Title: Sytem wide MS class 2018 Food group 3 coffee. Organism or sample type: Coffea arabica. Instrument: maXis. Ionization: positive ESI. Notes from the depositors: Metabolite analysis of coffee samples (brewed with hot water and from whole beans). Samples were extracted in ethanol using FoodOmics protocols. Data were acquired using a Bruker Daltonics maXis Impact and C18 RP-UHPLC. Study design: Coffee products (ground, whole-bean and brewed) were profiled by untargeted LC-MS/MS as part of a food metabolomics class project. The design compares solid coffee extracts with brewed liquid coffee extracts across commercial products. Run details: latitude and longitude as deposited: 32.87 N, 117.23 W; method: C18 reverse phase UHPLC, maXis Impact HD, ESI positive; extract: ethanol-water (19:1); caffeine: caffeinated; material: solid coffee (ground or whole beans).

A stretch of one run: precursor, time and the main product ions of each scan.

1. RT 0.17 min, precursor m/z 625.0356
331.9547 120
393.9718 229
413.9769 148
415.9719 163
455.9867 214
475.9927 268
477.9897 421
540.0064 1106
541.0105 144
558.0162 385
622.0290 10000
623.0316 1738

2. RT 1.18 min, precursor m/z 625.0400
331.9531 119
393.9713 255
413.9757 149
415.9724 169
455.9869 240
475.9939 286
477.9894 432
540.0053 1195
541.0087 137
558.0167 423
622.0287 10000
623.0317 1768

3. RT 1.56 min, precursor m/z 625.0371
331.9529 136
393.9708 246
413.9762 199
415.9727 178
455.9882 240
475.9931 293
477.9899 511
540.0063 1163
541.0095 145
558.0168 429
622.0289 10000
623.0321 1863

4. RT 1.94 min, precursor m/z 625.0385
331.9554 131
393.9716 241
413.9776 134
415.9721 142
455.9882 192
475.9943 280
477.9895 396
540.0062 1072
541.0082 161
558.0169 329
622.0291 10000
623.0315 1803

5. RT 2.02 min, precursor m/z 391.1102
124.9900 613
135.0424 687
138.0648 1356
163.0397 2292
195.0487 364
195.0878 10000
196.0947 567
269.0605 392
287.0617 512

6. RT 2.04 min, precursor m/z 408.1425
144.0357 1578
166.0430 2222
175.0501 2000
194.0794 1190
195.0564 939
195.0878 2102
204.0630 1021
217.0698 4519
223.0649 1547
232.0723 10000
235.0782 905
241.0763 8193
287.0644 1261
320.1071 2896

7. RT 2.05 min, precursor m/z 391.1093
135.0435 387
138.0670 1324
139.0702 342
143.0002 586
163.0396 1299
185.0124 199
195.0876 10000
196.0891 843
213.0076 216
237.0111 399
255.0144 199
273.0313 302
287.0673 567
339.0598 249

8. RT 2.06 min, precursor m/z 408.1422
138.0641 1295
144.0353 1509
166.0449 2603
175.0505 1815
194.0791 1613
195.0864 2500
204.0625 1483
217.0695 6016
232.0719 10000
241.0765 8540
269.0570 1854
273.0471 1613
287.0663 1598
320.1073 2346

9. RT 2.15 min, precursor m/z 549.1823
135.0435 305
138.0651 446
163.0387 3630
164.0411 196
195.0874 10000
196.0904 1030

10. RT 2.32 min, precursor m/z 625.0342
331.9541 145
393.9716 228
413.9759 174
415.9727 172
455.9865 231
475.9930 278
477.9898 487
540.0062 1210
541.0081 137
558.0161 447
622.0291 10000
623.0321 1677

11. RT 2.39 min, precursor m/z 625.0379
331.9522 145
351.9592 116
393.9716 253
413.9762 170
415.9718 196
455.9876 264
475.9924 295
477.9898 472
540.0063 1208
541.0094 183
558.0163 402
622.0289 10000
623.0316 1676

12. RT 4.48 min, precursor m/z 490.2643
147.0411 983
194.0897 486
307.1732 1025
329.1740 1730
330.1775 522
490.2661 10000

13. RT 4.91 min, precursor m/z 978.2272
357.2045 4460
358.2037 1381
644.0096 10000
645.0137 1864
939.4861 478

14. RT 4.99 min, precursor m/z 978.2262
357.2050 2043
358.2081 447
622.0104 354
644.0101 10000
645.0084 1897
646.0129 322

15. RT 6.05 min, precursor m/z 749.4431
523.2742 289
636.3523 1320
637.3588 393
749.4418 10000

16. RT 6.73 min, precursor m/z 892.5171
745.4478 695
746.4510 344
892.5174 10000

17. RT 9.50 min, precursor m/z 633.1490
493.3813 326
633.1500 10000

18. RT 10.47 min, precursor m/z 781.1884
781.1855 10000

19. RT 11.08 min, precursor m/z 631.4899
90.9765 524
158.9646 768
226.9508 662
629.3771 1161
629.4355 506
629.5585 4675
631.4927 10000

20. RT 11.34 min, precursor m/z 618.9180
152.9595 1159
289.9442 1267
331.9530 2278
351.9635 1307
393.9706 2264
413.9805 1281
415.9717 1388
455.9868 1132
457.9815 1132
475.9887 1361
477.9888 3315
540.0051 10000
558.0182 3247
615.5829 3369

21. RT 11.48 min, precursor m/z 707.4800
90.9771 433
263.9551 260
295.8959 336
317.8766 752
336.9283 239
639.4960 10000
640.5000 5210
641.5008 1061
705.4620 516
705.5178 319
705.7996 351

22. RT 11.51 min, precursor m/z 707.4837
87.9763 226
90.9743 341
295.8990 217
317.8764 509
325.2150 495
508.8656 305
639.4955 10000
640.4998 3674
641.5020 1345
642.4958 253

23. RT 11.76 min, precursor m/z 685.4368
317.8787 77
685.4366 10000

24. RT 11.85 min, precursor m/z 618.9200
152.9657 1454
195.9694 1321
295.8977 1172
331.9471 1127
393.9697 1958
455.9897 1899
475.9948 3130
477.9787 1499
540.0069 8457
558.0231 3665
615.5789 9717
616.5825 10000

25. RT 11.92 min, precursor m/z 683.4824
90.9746 323
195.9717 215
295.9026 237
317.8804 310
368.9531 221
615.4958 10000
616.5021 3569
616.5716 347
617.4995 975

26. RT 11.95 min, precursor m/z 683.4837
90.9761 436
301.2126 131
318.8842 104
368.9482 127
408.9592 140
615.4955 10000
615.5842 316
616.4993 3613
617.5022 1000

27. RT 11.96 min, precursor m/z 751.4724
90.9758 340
317.8719 632
559.5161 624
615.4969 10000
615.5809 1058
616.5022 4761
616.5933 324
617.5086 814
709.3817 316
749.5370 442

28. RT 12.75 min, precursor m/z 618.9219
152.9654 1393
263.9597 1699
368.9489 2605
393.9758 2170
455.9850 1519
477.9910 2712
540.0071 10000
558.0131 1646
615.5823 3455
616.5864 2495

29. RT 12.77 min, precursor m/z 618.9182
368.9548 3130
393.9693 4211
408.9416 2988
455.9908 1976
475.9947 2542
477.9921 3789
540.0059 10000
558.0129 4541
615.5692 2847
616.5844 6260

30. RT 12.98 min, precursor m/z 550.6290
195.9685 307
298.3466 270
550.6281 10000
